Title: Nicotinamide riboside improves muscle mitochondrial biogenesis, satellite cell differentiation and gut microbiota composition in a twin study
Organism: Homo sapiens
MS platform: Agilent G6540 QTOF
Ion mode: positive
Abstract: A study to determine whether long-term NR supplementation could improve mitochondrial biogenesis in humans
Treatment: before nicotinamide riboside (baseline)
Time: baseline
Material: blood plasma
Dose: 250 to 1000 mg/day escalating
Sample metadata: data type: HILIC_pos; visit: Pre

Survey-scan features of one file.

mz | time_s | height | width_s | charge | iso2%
1194.821 | 25 | 8.7e4 | 2 | 1 | 32
604.385 | 25 | 1.2e4 | 4 | 1 | -
1222.833 | 25 | 5.4e3 | 2 | - | -
1210.816 | 25 | 4.3e3 | 2 | - | -
515.414 | 26 | 1.3e6 | 2 | 1 | 8
663.456 | 26 | 1.3e6 | 2 | 1 | 10
532.441 | 26 | 1.2e6 | 2 | 1 | 9
537.396 | 26 | 6.2e4 | 2 | 1 | -
604.461 | 26 | 5.6e4 | 2 | 1 | 12
553.370 | 26 | 2.8e4 | 3 | 1 | -
329.215 | 26 | 2.1e4 | 2 | 1 | -
707.492 | 26 | 1.9e4 | 2 | 1 | -
621.311 | 26 | 1.6e4 | 2 | - | -
560.464 | 26 | 1.2e4 | 2 | - | -
499.436 | 26 | 1.1e4 | 2 | - | -
607.391 | 26 | 1.1e4 | 2 | - | -
680.481 | 26 | 6.9e3 | 2 | - | -
721.505 | 26 | 6.7e3 | 2 | 1 | -
546.454 | 26 | 6.5e3 | 2 | - | -
750.408 | 26 | 3.8e3 | 2 | - | -
587.435 | 26 | 3.6e3 | 4 | 1 | -
143.016 | 26 | 3.1e3 | 2 | - | -
347.226 | 26 | 3.0e3 | 2 | - | -
694.498 | 26 | 3.0e3 | 2 | - | -
431.179 | 26 | 5.4e4 | 2 | 1 | -
531.408 | 26 | 5.4e4 | 2 | - | -
430.376 | 26 | 4.6e4 | 3 | - | -
429.373 | 26 | 3.9e4 | 2 | - | -
637.307 | 26 | 1.8e4 | 2 | - | -
552.432 | 26 | 1.8e4 | 2 | 1 | -
654.333 | 26 | 1.7e4 | 2 | 1 | -
383.141 | 26 | 1.5e4 | 2 | - | -
439.204 | 26 | 1.5e4 | 2 | - | -
419.316 | 26 | 1.4e4 | 2 | 1 | -
518.370 | 26 | 1.3e4 | 2 | - | -
473.318 | 26 | 1.3e4 | 2 | 1 | -
566.410 | 26 | 9.4e3 | 2 | 1 | -
565.404 | 26 | 9.3e3 | 2 | - | -
647.460 | 26 | 7.5e3 | 3 | 1 | -
390.284 | 26 | 6.6e3 | 2 | - | -
427.273 | 26 | 3.9e3 | 4 | - | -
391.287 | 26 | 2.9e3 | 4 | - | -
338.342 | 27 | 1.1e6 | 2 | 1 | 3
226.181 | 27 | 2.6e5 | 2 | 1 | -
228.196 | 27 | 2.4e5 | 2 | 1 | -
244.191 | 27 | 9.5e4 | 2 | 1 | -
675.677 | 27 | 6.5e4 | 2 | - | -
208.170 | 27 | 4.3e4 | 2 | - | -
399.251 | 27 | 2.1e4 | 2 | - | -
551.424 | 27 | 1.7e4 | 2 | - | -
254.212 | 27 | 1.4e4 | 2 | - | -
742.400 | 27 | 1.3e4 | 2 | - | -
366.373 | 27 | 1.3e4 | 2 | - | -
369.351 | 27 | 1.2e4 | 2 | - | -
797.491 | 27 | 1.1e4 | 2 | - | -
191.143 | 27 | 9.3e3 | 2 | - | -
256.227 | 27 | 9.3e3 | 2 | - | -
242.175 | 27 | 6.6e3 | 2 | - | -
269.226 | 27 | 6.1e3 | 4 | - | -
327.078 | 27 | 5.3e3 | 2 | - | -
272.223 | 27 | 5.3e3 | 2 | - | -
211.170 | 27 | 4.9e3 | 2 | - | -
530.310 | 27 | 4.4e3 | 2 | - | -
170.154 | 27 | 3.2e3 | 4 | - | -
571.453 | 27 | 3.1e3 | 4 | - | -
630.330 | 27 | 2.6e3 | 2 | - | -
568.297 | 27 | 2.6e6 | 3 | 1 | 6
585.272 | 27 | 6.6e5 | 2 | 1 | 7
640.318 | 27 | 1.6e5 | 2 | 1 | 7
816.423 | 27 | 7.9e4 | 3 | 1 | 11
584.263 | 27 | 6.5e4 | 3 | - | -
392.192 | 27 | 6.4e4 | 2 | 1 | -
336.326 | 27 | 4.6e4 | 3 | 1 | -
299.139 | 27 | 4.2e4 | 2 | 1 | -
352.321 | 27 | 2.4e4 | 2 | 1 | -
575.466 | 27 | 2.3e4 | 2 | 1 | -
595.307 | 27 | 2.1e4 | 2 | 1 | -
577.482 | 27 | 2.0e4 | 2 | 1 | 28
354.336 | 27 | 1.6e4 | 2 | 1 | -
623.311 | 27 | 1.5e4 | 2 | 1 | -
714.370 | 27 | 1.5e4 | 2 | 1 | -
589.226 | 27 | 1.4e4 | 2 | - | -
209.155 | 27 | 1.4e4 | 2 | 1 | -
436.219 | 27 | 1.3e4 | 2 | - | -
177.055 | 27 | 1.2e4 | 3 | - | -
573.252 | 27 | 1.2e4 | 2 | - | -
310.311 | 27 | 1.1e4 | 3 | - | -
368.316 | 27 | 1.1e4 | 2 | 1 | -
464.213 | 27 | 9.8e3 | 2 | - | -
223.097 | 27 | 9.3e3 | 3 | - | -
595.496 | 27 | 9.1e3 | 3 | 1 | 22
393.286 | 27 | 9.0e3 | 2 | - | -
573.453 | 27 | 8.5e3 | 2 | 1 | -
299.259 | 27 | 7.8e3 | 2 | - | -
386.218 | 27 | 7.7e3 | 2 | - | -
593.478 | 27 | 7.6e3 | 2 | - | -
281.248 | 27 | 7.4e3 | 3 | - | -
450.235 | 27 | 7.2e3 | 2 | 1 | -
581.240 | 27 | 7.1e3 | 2 | 1 | -
279.232 | 27 | 6.9e3 | 3 | 1 | -
475.298 | 27 | 6.6e3 | 4 | 1 | -
214.180 | 27 | 6.3e3 | 2 | - | -
499.239 | 27 | 6.3e3 | 2 | - | -
173.133 | 27 | 6.3e3 | 2 | - | -
551.270 | 27 | 6.1e3 | 2 | - | -
583.255 | 27 | 6.0e3 | 2 | - | -
888.445 | 27 | 5.8e3 | 2 | - | -
285.218 | 27 | 5.7e3 | 3 | - | -
694.330 | 27 | 5.2e3 | 2 | - | -
728.385 | 27 | 5.0e3 | 2 | - | -
193.159 | 27 | 4.4e3 | 2 | - | -
149.023 | 27 | 3.8e3 | 4 | - | -
397.238 | 27 | 3.8e3 | 2 | - | -
547.520 | 27 | 3.7e3 | 2 | - | -
312.157 | 27 | 3.1e3 | 4 | - | -
870.435 | 27 | 3.0e3 | 2 | - | -
175.148 | 27 | 2.8e3 | 4 | - | -
508.239 | 27 | 2.8e3 | 2 | - | -
474.269 | 27 | 2.7e3 | 4 | - | -
312.325 | 27 | 2.6e3 | 4 | - | -
525.278 | 27 | 2.5e3 | 2 | - | -
896.298 | 27 | 2.5e3 | 2 | - | -
198.185 | 28 | 7.1e4 | 3 | 1 | -
320.171 | 28 | 7.1e4 | 2 | 1 | -
286.144 | 28 | 2.2e4 | 2 | - | -
424.363 | 28 | 1.1e4 | 3 | 1 | -
326.305 | 28 | 9.7e3 | 2 | - | -
380.337 | 28 | 8.9e3 | 2 | 1 | -
295.227 | 28 | 8.4e3 | 3 | - | -
556.296 | 28 | 7.9e3 | 2 | - | -
300.289 | 28 | 6.8e3 | 2 | - | -
521.420 | 28 | 6.7e3 | 2 | 1 | 26
496.276 | 28 | 6.5e3 | 2 | - | -
334.309 | 28 | 5.2e3 | 4 | - | -
99.044 | 28 | 5.2e3 | 2 | - | -
540.445 | 28 | 4.6e3 | 4 | 1 | -
313.238 | 28 | 4.3e3 | 2 | - | -
324.290 | 28 | 4.0e3 | 2 | - | -
206.190 | 28 | 3.5e3 | 2 | - | -
452.249 | 28 | 3.2e3 | 2 | - | -
417.232 | 28 | 2.8e3 | 2 | - | -
400.078 | 29 | 1.5e5 | 2 | 1 | 5
368.087 | 29 | 2.0e4 | 2 | - | -
468.389 | 29 | 1.1e4 | 3 | 1 | -
315.134 | 29 | 9.8e3 | 4 | - | -
183.078 | 29 | 9.5e3 | 2 | - | -
324.202 | 29 | 8.3e3 | 2 | - | -
512.415 | 29 | 8.3e3 | 2 | 1 | -
233.174 | 29 | 8.2e3 | 2 | - | -
297.242 | 29 | 6.2e3 | 4 | - | -
556.442 | 29 | 6.0e3 | 3 | - | -
698.360 | 29 | 5.9e3 | 2 | - | -
628.353 | 29 | 5.4e3 | 2 | - | -
158.154 | 29 | 5.0e3 | 12 | - | -
172.169 | 29 | 4.9e3 | 2 | - | -
249.206 | 29 | 4.8e3 | 2 | - | -
540.300 | 29 | 2.7e3 | 2 | - | -
298.274 | 29 | 2.7e3 | 2 | - | -
277.215 | 29 | 2.7e3 | 4 | - | -
387.193 | 29 | 1.1e5 | 2 | 1 | 4
354.072 | 29 | 2.0e4 | 2 | - | -
431.230 | 29 | 2.0e4 | 2 | - | -
431.316 | 29 | 1.9e4 | 3 | 1 | -
200.165 | 29 | 1.4e4 | 2 | - | -
109.101 | 29 | 7.9e3 | 3 | - | -
386.061 | 29 | 7.0e3 | 2 | - | -
127.112 | 29 | 3.6e3 | 4 | - | -
600.466 | 29 | 3.5e3 | 4 | - | -
848.485 | 29 | 3.0e3 | 2 | - | -
437.372 | 29 | 2.9e3 | 4 | - | -
331.131 | 29 | 2.6e3 | 2 | - | -
207.160 | 30 | 1.8e5 | 2 | - | -
224.186 | 30 | 3.2e4 | 2 | 1 | -
131.107 | 30 | 2.1e4 | 2 | - | -
73.065 | 30 | 1.8e4 | 2 | - | -
338.181 | 30 | 1.1e4 | 2 | 1 | -
406.208 | 30 | 5.6e3 | 2 | - | -
232.064 | 30 | 4.3e3 | 2 | - | -
512.271 | 30 | 3.4e3 | 7 | - | -
198.149 | 30 | 3.2e3 | 4 | - | -
221.082 | 30 | 3.1e3 | 2 | - | -
514.287 | 30 | 9.0e4 | 2 | 1 | 6
655.317 | 30 | 2.2e4 | 2 | 1 | -
182.058 | 30 | 1.8e4 | 2 | - | -
165.032 | 30 | 1.2e4 | 2 | - | -
185.052 | 30 | 1.1e4 | 2 | - | -
287.149 | 30 | 9.6e3 | 3 | - | -
762.413 | 30 | 7.4e3 | 2 | - | -
384.083 | 30 | 7.3e3 | 2 | - | -
388.395 | 30 | 4.3e3 | 2 | - | -
322.186 | 30 | 4.3e3 | 2 | - | -
436.254 | 30 | 4.2e3 | 2 | - | -
266.160 | 31 | 4.0e4 | 2 | 1 | -
249.134 | 31 | 3.6e4 | 2 | 1 | -
251.186 | 31 | 1.2e4 | 2 | 1 | -
136.112 | 31 | 6.3e3 | 12 | 1 | -
547.221 | 31 | 5.1e3 | 4 | 1 | -
397.311 | 31 | 4.0e3 | 2 | - | -
536.271 | 31 | 3.6e3 | 2 | - | -
433.330 | 31 | 2.7e3 | 5 | - | -
666.334 | 32 | 3.5e3 | 3 | - | -
111.117 | 32 | 3.2e3 | 5 | - | -
301.119 | 32 | 3.0e3 | 5 | - | -
244.191 | 32 | 1.9e4 | 3 | - | -
211.144 | 32 | 9.7e3 | 3 | 1 | -
396.223 | 32 | 6.3e3 | 2 | - | -
796.397 | 32 | 2.9e3 | 3 | 1 | -
884.446 | 32 | 2.7e3 | 5 | 1 | -
195.088 | 33 | 3.5e5 | 2 | 1 | -
193.144 | 33 | 8.0e3 | 2 | - | -
289.119 | 33 | 5.1e3 | 2 | - | -
257.223 | 33 | 4.3e3 | 2 | - | -
151.096 | 33 | 2.6e3 | 12 | - | -
198.053 | 33 | 3.6e4 | 2 | - | -
181.026 | 33 | 2.3e4 | 2 | - | -
363.217 | 33 | 8.4e3 | 2 | - | -
197.129 | 33 | 7.9e3 | 2 | - | -
370.208 | 33 | 7.3e3 | 2 | - | -
225.064 | 33 | 6.5e3 | 2 | - | -
319.129 | 34 | 2.7e3 | 2 | - | -
436.235 | 35 | 2.7e5 | 2 | 1 | 4
480.273 | 35 | 5.0e4 | 2 | 1 | -
597.365 | 35 | 7.9e3 | 2 | 1 | -
418.225 | 35 | 7.5e3 | 2 | 1 | -
408.228 | 35 | 6.6e3 | 2 | - | -
467.278 | 35 | 6.1e3 | 2 | - | -
494.289 | 35 | 5.6e3 | 2 | - | -
207.092 | 35 | 5.3e3 | 2 | - | -
498.157 | 35 | 4.8e3 | 2 | - | -
474.191 | 35 | 4.2e3 | 2 | - | -
235.099 | 35 | 3.6e3 | 2 | - | -
294.111 | 35 | 3.4e3 | 2 | - | -
595.349 | 35 | 3.0e3 | 2 | - | -
291.149 | 35 | 2.9e3 | 2 | - | -
114.092 | 35 | 2.6e6 | 2 | 1 | -
227.177 | 35 | 3.0e5 | 2 | - | -
69.070 | 35 | 5.7e3 | 2 | - | -
79.054 | 35 | 5.2e3 | 2 | - | -
96.081 | 35 | 4.3e3 | 2 | - | -
776.540 | 35 | 4.0e3 | 3 | 1 | -
458.217 | 35 | 3.5e3 | 2 | - | -
220.147 | 36 | 7.2e3 | 2 | - | -
210.222 | 36 | 5.8e3 | 2 | - | -
582.247 | 36 | 2.9e3 | 2 | - | -
583.256 | 37 | 5.4e4 | 2 | 1 | -
349.140 | 37 | 2.8e3 | 2 | - | -
158.119 | 37 | 2.7e3 | 3 | - | -
325.172 | 37 | 2.0e5 | 2 | 1 | 2
284.171 | 37 | 1.2e4 | 2 | - | -
333.145 | 37 | 1.1e4 | 4 | 1 | -
267.145 | 37 | 9.4e3 | 2 | - | -
395.190 | 37 | 9.2e3 | 2 | - | -
354.072 | 37 | 9.0e3 | 2 | - | -
132.102 | 37 | 4.1e3 | 4 | - | -
201.161 | 37 | 3.3e3 | 2 | - | -
430.385 | 37 | 3.1e3 | 4 | - | -
177.103 | 38 | 3.6e4 | 2 | - | -
460.275 | 38 | 1.9e4 | 2 | 1 | -
134.060 | 38 | 1.6e4 | 2 | - | -
216.070 | 38 | 1.4e4 | 2 | - | -
144.982 | 38 | 8.9e3 | 4 | 1 | 41
402.358 | 38 | 4.6e3 | 2 | - | -
647.235 | 38 | 2.7e3 | 3 | 1 | -
144.102 | 38 | 2.9e4 | 2 | - | -
665.246 | 38 | 2.4e4 | 3 | 1 | 9
586.273 | 38 | 4.4e3 | 6 | 1 | -
126.091 | 38 | 3.9e3 | 2 | - | -
181.072 | 39 | 4.0e4 | 4 | - | -
876.684 | 39 | 1.2e4 | 2 | 1 | -
874.669 | 39 | 1.2e4 | 2 | 1 | -
872.652 | 39 | 9.1e3 | 2 | - | -
166.159 | 39 | 7.3e3 | 2 | - | -
878.697 | 39 | 7.2e3 | 2 | - | -
900.683 | 39 | 3.7e3 | 2 | 1 | -
902.700 | 39 | 3.7e3 | 2 | 1 | -
184.206 | 39 | 3.7e3 | 3 | - | -
192.105 | 39 | 3.5e3 | 2 | - | -
169.098 | 39 | 2.6e3 | 2 | - | -
818.608 | 40 | 2.5e5 | 2 | 1 | -
790.577 | 40 | 1.4e5 | 2 | 1 | -
816.592 | 40 | 5.1e4 | 2 | 1 | -
100.075 | 40 | 3.8e4 | 2 | - | -
848.651 | 40 | 2.8e4 | 2 | 1 | -
846.637 | 40 | 2.5e4 | 3 | - | -
850.667 | 40 | 1.8e4 | 2 | 1 | 20
855.573 | 40 | 1.5e4 | 2 | - | -
856.584 | 40 | 1.5e4 | 2 | - | -
844.623 | 40 | 1.3e4 | 2 | 1 | -
862.632 | 40 | 1.3e4 | 2 | 1 | 29
228.232 | 40 | 7.8e3 | 4 | 1 | -
842.607 | 40 | 5.1e3 | 2 | - | -
834.603 | 40 | 9.2e5 | 2 | 1 | 28
794.607 | 40 | 6.6e5 | 2 | 1 | -
766.577 | 40 | 4.6e5 | 2 | 1 | -
792.593 | 40 | 3.7e5 | 4 | 1 | -
832.587 | 40 | 2.7e5 | 4 | 1 | -
830.570 | 40 | 5.4e4 | 2 | 1 | -
764.560 | 40 | 4.4e4 | 2 | 1 | -
130.159 | 40 | 3.5e4 | 2 | - | -
860.616 | 40 | 1.2e4 | 2 | 1 | -
858.600 | 40 | 9.5e3 | 2 | 1 | -
829.556 | 40 | 4.1e3 | 2 | - | -
312.160 | 40 | 3.7e3 | 2 | - | -
1559.165 | 40 | 3.2e3 | 3 | - | -
806.570 | 41 | 2.5e6 | 4 | 1 | -
810.601 | 41 | 1.7e6 | 2 | 1 | 27
808.585 | 41 | 1.6e6 | 2 | 1 | -
768.590 | 41 | 3.1e5 | 2 | 1 | 25
1589.137 | 41 | 1.1e5 | 2 | 1 | 87
804.554 | 41 | 5.8e4 | 2 | 1 | -
1575.157 | 41 | 1.9e4 | 4 | 1 | -
1550.149 | 41 | 1.8e4 | 2 | 1 | 75
182.075 | 41 | 3.5e3 | 4 | - | -
782.570 | 41 | 3.1e6 | 2 | 1 | -
784.584 | 41 | 1.9e6 | 3 | 1 | -
786.600 | 41 | 1.3e6 | 3 | 1 | 15
780.555 | 41 | 8.8e5 | 2 | 1 | -
1564.132 | 41 | 1.5e5 | 2 | 1 | -
742.574 | 41 | 4.7e4 | 2 | 1 | -
1562.115 | 41 | 4.2e4 | 2 | 1 | -
426.357 | 41 | 2.1e4 | 2 | 1 | -
779.541 | 41 | 1.2e4 | 4 | - | -
1526.139 | 41 | 9.7e3 | 2 | 1 | 96
1574.182 | 41 | 8.9e3 | 3 | - | -
1581.172 | 41 | 5.7e3 | 3 | 1 | -
1524.130 | 41 | 5.1e3 | 2 | 1 | -
428.372 | 41 | 4.3e3 | 4 | - | -
740.557 | 41 | 2.6e3 | 2 | - | -
758.570 | 42 | 5.6e6 | 3 | 1 | -
756.555 | 42 | 3.8e5 | 3 | 1 | -
1516.135 | 42 | 2.6e5 | 2 | 1 | 86
1540.132 | 42 | 1.8e5 | 2 | 1 | -
772.586 | 42 | 8.3e4 | 2 | 1 | -
1538.117 | 42 | 5.0e4 | 2 | 1 | -
1514.116 | 42 | 4.2e4 | 2 | 1 | -
754.539 | 42 | 3.8e4 | 2 | 1 | -
184.074 | 42 | 3.0e4 | 3 | 1 | -
400.342 | 42 | 2.2e4 | 2 | 1 | 4
1512.104 | 42 | 9.6e3 | 2 | 1 | -
1504.136 | 42 | 8.7e3 | 2 | - | -
718.568 | 42 | 8.6e3 | 4 | - | -
1502.130 | 42 | 7.8e3 | 2 | - | -
1532.153 | 42 | 6.7e3 | 2 | - | -
125.000 | 42 | 4.3e3 | 4 | - | -
1558.164 | 42 | 4.0e3 | 3 | - | -
716.556 | 42 | 3.4e3 | 4 | 1 | -
1500.122 | 42 | 2.9e3 | 3 | 1 | -
732.555 | 43 | 3.0e5 | 2 | 1 | 21
730.539 | 43 | 1.4e5 | 2 | 1 | -
706.538 | 43 | 4.6e4 | 2 | 1 | 9
195.123 | 43 | 3.2e4 | 3 | 1 | -
1490.115 | 43 | 2.9e4 | 2 | 1 | 60
704.523 | 43 | 1.8e4 | 2 | 1 | -
398.326 | 43 | 1.5e4 | 2 | 1 | -
1488.101 | 43 | 1.3e4 | 2 | 1 | -
720.559 | 43 | 9.3e3 | 2 | 1 | -
396.311 | 43 | 5.4e3 | 2 | - | -
1464.099 | 43 | 5.1e3 | 2 | 1 | -
212.149 | 43 | 4.2e3 | 4 | - | -
126.091 | 43 | 2.9e3 | 2 | - | -
1486.093 | 43 | 2.8e3 | 2 | - | -
123.055 | 43 | 2.5e3 | 2 | - | -
370.296 | 43 | 1.1e5 | 2 | 1 | -
185.129 | 43 | 4.5e4 | 2 | 1 | -
750.544 | 43 | 3.5e4 | 2 | 1 | -
372.311 | 43 | 2.7e4 | 2 | 1 | -
752.555 | 43 | 1.9e4 | 2 | 1 | -
358.295 | 43 | 1.3e4 | 2 | - | -
392.280 | 43 | 1.1e4 | 2 | 1 | -
776.564 | 43 | 9.9e3 | 3 | - | -
122.097 | 43 | 8.9e3 | 13 | - | -
678.508 | 43 | 7.9e3 | 2 | 1 | -
1508.105 | 43 | 7.6e3 | 2 | 1 | 84
394.296 | 43 | 7.3e3 | 2 | - | -
1534.122 | 43 | 4.8e3 | 2 | 1 | -
1507.098 | 43 | 4.5e3 | 2 | - | -
1482.090 | 43 | 4.2e3 | 2 | 1 | 64
416.316 | 43 | 2.7e3 | 2 | - | -
585.272 | 44 | 1.2e5 | 2 | 1 | 7
368.280 | 44 | 4.6e4 | 2 | 1 | -
724.528 | 44 | 3.3e4 | 2 | 1 | 28
1342.834 | 44 | 2.0e4 | 2 | 1 | 70
1366.832 | 44 | 8.8e3 | 2 | 1 | 89
151.096 | 44 | 7.4e3 | 3 | - | -
722.513 | 44 | 7.2e3 | 2 | 1 | -
583.256 | 44 | 4.4e3 | 2 | 1 | -
1392.843 | 44 | 3.6e3 | 2 | - | -
1390.830 | 44 | 3.3e3 | 2 | - | -
581.239 | 44 | 3.3e3 | 2 | - | -
344.280 | 44 | 6.7e4 | 3 | 1 | 3
184.170 | 44 | 1.7e4 | 2 | - | -
356.280 | 44 | 1.2e4 | 3 | 1 | -
297.140 | 44 | 5.1e3 | 2 | - | -
820.607 | 44 | 4.0e3 | 6 | 1 | -
802.594 | 44 | 3.2e3 | 3 | 1 | -
142.159 | 44 | 2.6e3 | 4 | - | -
764.524 | 45 | 2.6e4 | 2 | 1 | -
774.570 | 45 | 1.7e4 | 4 | 1 | 79
366.264 | 45 | 1.2e4 | 3 | 1 | -
114.091 | 45 | 1.0e4 | 7 | 1 | -
